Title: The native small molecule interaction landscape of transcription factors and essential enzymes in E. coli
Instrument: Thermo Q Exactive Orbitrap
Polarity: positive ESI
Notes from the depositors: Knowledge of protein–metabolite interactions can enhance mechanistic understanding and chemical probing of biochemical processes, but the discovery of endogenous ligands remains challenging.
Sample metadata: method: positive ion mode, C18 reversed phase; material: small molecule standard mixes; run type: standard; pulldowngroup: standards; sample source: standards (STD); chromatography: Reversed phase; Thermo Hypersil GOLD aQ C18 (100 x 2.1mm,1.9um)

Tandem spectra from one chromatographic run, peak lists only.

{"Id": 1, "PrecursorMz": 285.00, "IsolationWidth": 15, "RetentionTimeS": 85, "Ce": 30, "mz_values": [274.9092,224.9270,284.9306,226.8934,284.8952,196.9326,282.8819,264.8725,258.9151,55.9352,208.8833,61.0114,254.8904,254.9166,253.8802,275.9090,197.8904,230.9189], "intensity_values": [100.0,97.8,65.5,38.3,37.8,19.4,17.1,15.2,14.5,14.4,14.1,13.7,12.0,11.5,10.6,10.1,9.7,9.6]}

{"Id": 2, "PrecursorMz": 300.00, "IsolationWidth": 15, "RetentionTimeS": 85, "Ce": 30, "mz_values": [224.9270,274.9083,226.8934,284.8977,84.9602,55.9352,196.9324,254.8887,272.9420,284.9313,61.0114,51.9407,264.8729,282.8818,208.8827,194.9657,225.8861,236.8785], "intensity_values": [100.0,96.5,73.6,52.1,48.8,40.9,38.8,36.2,34.4,30.6,30.4,29.6,29.4,29.1,27.5,25.8,25.2,23.5]}

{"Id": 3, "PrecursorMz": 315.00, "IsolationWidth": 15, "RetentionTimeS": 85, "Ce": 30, "mz_values": [302.9174,284.9056,224.9268,312.8992,226.8934,84.9602,274.9187,268.9119,284.9549,55.9352,298.8955,256.9116,51.9408,308.8090,314.8180,150.9512,266.9153,306.8691], "intensity_values": [100.0,95.2,79.1,67.0,58.9,57.4,53.4,48.1,46.6,42.2,42.0,35.3,33.3,31.5,29.3,28.1,27.2,26.8]}

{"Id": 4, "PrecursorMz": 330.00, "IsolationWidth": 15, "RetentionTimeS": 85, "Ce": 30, "mz_values": [314.8671,296.8568,286.8724,308.8566,196.9565,328.9447,282.8830,264.8727,226.8933,302.9170,224.9270,284.9066,150.9509,178.9457,134.9559,196.9325,274.9235,312.9030], "intensity_values": [100.0,40.9,37.7,32.8,26.4,26.0,25.4,25.2,24.4,24.0,23.4,23.2,21.7,21.5,16.9,14.0,13.9,13.8]}

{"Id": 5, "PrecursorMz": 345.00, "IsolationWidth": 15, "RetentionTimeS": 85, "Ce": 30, "mz_values": [330.9114,312.9011,268.9111,178.9708,284.9059,222.9607,302.9164,329.3222,274.9225,224.9270,340.8960,93.0371,77.0423,55.9351,136.0616,91.0579,256.9112,286.9222], "intensity_values": [100.0,72.0,43.6,39.5,35.3,32.6,24.7,24.3,23.6,22.9,19.1,17.4,15.3,13.6,13.6,12.4,12.4,11.9]}

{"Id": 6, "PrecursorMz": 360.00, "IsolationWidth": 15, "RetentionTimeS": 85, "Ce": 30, "mz_values": [352.8463,314.8679,328.9456,336.8036,318.8936,344.8725,55.9351,354.8544,296.8571,84.9601,224.9277,308.8557,51.9408,284.9539,346.8879,328.8803,226.8932,287.8332], "intensity_values": [100.0,65.1,52.6,47.5,44.4,43.9,37.4,36.7,30.7,30.6,28.6,26.7,26.6,23.5,23.3,22.7,22.1,19.6]}

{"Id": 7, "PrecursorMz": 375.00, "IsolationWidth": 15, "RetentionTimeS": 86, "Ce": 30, "mz_values": [352.8467,314.8672,368.8928,312.9021,330.9126,296.8570,372.8691,55.9352,84.9602,313.8579,224.9272,370.8583,268.9110,362.8731,331.8690,51.9407,350.8531,308.8577], "intensity_values": [100.0,64.9,50.9,38.9,33.9,29.9,26.1,25.8,21.8,20.0,18.5,17.3,16.6,16.6,15.8,14.2,14.1,14.0]}

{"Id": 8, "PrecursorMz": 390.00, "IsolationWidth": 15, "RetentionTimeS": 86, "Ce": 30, "mz_values": [384.8297,149.0234,368.8921,55.9352,374.8326,84.9601,51.9408,312.9006,344.8865,378.9275,357.8314,352.8468,328.9470,328.8415,383.8118,356.8847,330.9129,373.8252], "intensity_values": [100.0,93.7,91.3,89.8,86.3,76.4,66.4,61.2,60.7,59.1,52.8,52.1,51.9,47.4,47.0,46.8,44.5,43.3]}

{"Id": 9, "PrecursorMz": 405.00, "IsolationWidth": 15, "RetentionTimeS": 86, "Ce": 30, "mz_values": [340.8960,344.8856,352.8457,356.8843,226.8936,284.9063,55.9352,336.8019,84.9604,314.8662,400.8712,51.9408,302.9167,397.8439,326.8181,378.9246,342.8890,312.9004], "intensity_values": [100.0,87.4,69.6,59.9,55.2,49.8,49.2,44.9,44.0,42.4,42.3,35.6,34.6,34.1,31.4,30.2,29.0,27.8]}

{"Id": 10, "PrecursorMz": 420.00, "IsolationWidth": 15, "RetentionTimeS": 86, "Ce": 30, "mz_values": [384.8307,149.0232,71.0862,352.8468,314.8661,346.8491,85.1017,402.8435,328.8418,84.9603,55.9350,416.9200,57.0706,51.9407,296.8573,356.8376,374.8442,360.9307], "intensity_values": [100.0,61.9,57.6,45.9,40.9,39.0,37.7,35.6,33.6,32.2,30.6,23.2,22.4,20.2,19.3,18.3,17.4,14.9]}

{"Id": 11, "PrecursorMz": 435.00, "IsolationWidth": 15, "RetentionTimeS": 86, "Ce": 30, "mz_values": [384.8312,418.8878,356.8857,344.8857,84.9602,55.9352,51.9408,373.8401,400.8751,346.8518,422.8514,328.8403,429.8257,402.8421,412.8221,416.9216,356.8366,367.8295], "intensity_values": [100.0,84.2,67.6,63.7,48.7,47.8,47.1,46.3,44.9,43.6,42.4,42.2,36.2,34.5,32.2,27.9,27.6,26.6]}

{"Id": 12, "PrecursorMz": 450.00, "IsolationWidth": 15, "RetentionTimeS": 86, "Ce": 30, "mz_values": [424.7758,362.7970,386.7966,428.1346,414.7929,55.9351,445.1588,51.9407,374.7980,84.9601,368.7874,422.7824,418.7877,444.8004,314.8679,149.0234,384.8300,286.8729], "intensity_values": [100.0,32.8,30.6,27.5,27.1,22.2,18.6,18.2,17.6,15.8,15.7,14.7,14.0,13.9,13.8,11.6,11.0,10.8]}
